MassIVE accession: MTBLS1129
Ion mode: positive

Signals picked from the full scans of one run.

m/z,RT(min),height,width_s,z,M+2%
83.061,0.37,3.8e3,2,-,-
269.237,0.37,3.5e3,1,-,-
479.056,0.37,2.8e3,4,-,-
171.151,0.38,1.4e4,2,-,-
465.056,0.38,9.7e3,2,-,-
449.080,0.38,6.3e3,2,-,-
641.105,0.38,6.2e3,2,1,-
332.097,0.38,3.7e3,2,-,-
471.337,0.38,3.3e3,3,-,-
663.097,0.38,2.8e3,1,-,-
115.051,0.38,2.7e3,1,-,-
157.063,0.38,2.7e3,2,-,-
158.130,0.38,2.2e3,2,-,-
369.252,0.38,1.1e4,2,1,-
228.978,0.38,4.7e3,2,-,-
274.093,0.38,4.3e3,2,-,-
317.197,0.38,3.4e3,2,-,-
803.157,0.38,3.3e3,2,-,-
296.000,0.38,3.1e3,2,-,-
298.054,0.38,3.0e3,2,-,-
198.021,0.38,2.5e3,2,-,-
362.017,0.39,9.9e3,2,-,-
416.231,0.39,9.0e3,2,-,-
346.044,0.39,8.5e3,2,-,-
192.125,0.39,7.3e3,1,-,-
329.197,0.39,6.3e3,2,1,-
276.123,0.39,6.0e3,2,-,-
402.243,0.39,5.9e3,2,-,-
244.168,0.39,5.8e3,2,-,-
375.226,0.39,5.6e3,2,-,-
343.213,0.39,5.4e3,2,-,-
273.657,0.39,5.3e3,2,-,-
353.096,0.39,3.8e3,3,2,-
474.277,0.39,3.7e3,2,-,-
867.244,0.39,3.4e3,2,-,-
851.274,0.39,3.4e3,2,-,-
174.112,0.39,3.1e3,1,-,-
231.101,0.39,3.1e3,2,-,-
429.744,0.39,2.7e3,2,-,-
330.060,0.39,2.5e3,2,-,-
238.039,0.39,2.5e3,3,-,-
418.249,0.39,2.4e3,2,-,-
401.145,0.39,2.3e3,2,-,-
384.000,0.39,2.3e3,2,-,-
357.255,0.39,2.2e3,3,-,-
194.048,0.39,2.2e3,2,-,-
188.130,0.40,1.3e4,1,-,-
112.050,0.40,1.2e4,2,-,-
486.283,0.40,1.1e4,1,1,-
324.062,0.40,1.0e4,3,-,-
360.227,0.40,9.3e3,1,-,-
542.372,0.40,8.9e3,1,1,-
152.058,0.40,8.7e3,2,-,-
385.132,0.40,8.2e3,2,-,-
263.018,0.40,7.9e3,3,-,-
429.261,0.40,7.3e3,2,-,-
339.072,0.40,7.3e3,2,-,-
390.237,0.40,6.9e3,1,-,-
272.173,0.40,6.4e3,1,-,-
428.289,0.40,6.4e3,2,-,-
541.303,0.40,6.1e3,1,-,-
430.246,0.40,5.8e3,1,-,-
364.065,0.40,4.3e3,2,-,-
311.968,0.40,4.1e3,3,-,-
388.228,0.40,3.8e3,2,-,-
370.054,0.40,3.7e3,3,-,-
314.084,0.40,3.5e3,2,-,-
473.279,0.40,3.4e3,1,-,-
293.947,0.40,3.4e3,3,-,-
315.202,0.40,3.4e3,2,-,-
616.345,0.40,3.3e3,1,-,-
560.287,0.40,3.2e3,1,-,-
627.389,0.40,3.1e3,1,-,-
400.234,0.40,3.0e3,3,-,-
443.194,0.40,3.0e3,2,-,-
306.134,0.40,2.9e3,2,-,-
512.265,0.40,2.9e3,1,-,-
433.206,0.40,2.9e3,2,-,-
461.274,0.40,2.8e3,2,-,-
517.271,0.40,2.8e3,1,-,-
314.197,0.40,2.7e3,2,2,-
477.271,0.40,2.6e3,1,-,-
303.204,0.40,2.4e3,2,-,-
604.308,0.40,2.4e3,1,-,-
409.946,0.40,2.2e3,3,-,-
499.122,0.40,2.1e3,2,-,-
271.154,0.40,5.7e3,2,-,-
275.939,0.40,4.8e3,5,-,-
396.966,0.40,3.3e3,4,-,-
172.135,0.40,3.2e3,2,-,-
234.911,0.40,2.8e3,4,-,-
347.030,0.40,2.7e3,2,-,-
204.381,0.41,1.3e4,1,-,-
223.965,0.41,4.5e3,9,-,-
179.991,0.41,3.6e3,9,-,-
207.989,0.41,3.1e3,3,-,-
283.985,0.41,3.0e3,4,-,-
193.931,0.41,6.4e3,7,-,-
131.930,0.41,2.1e3,7,-,-
161.982,0.42,5.9e3,6,-,-
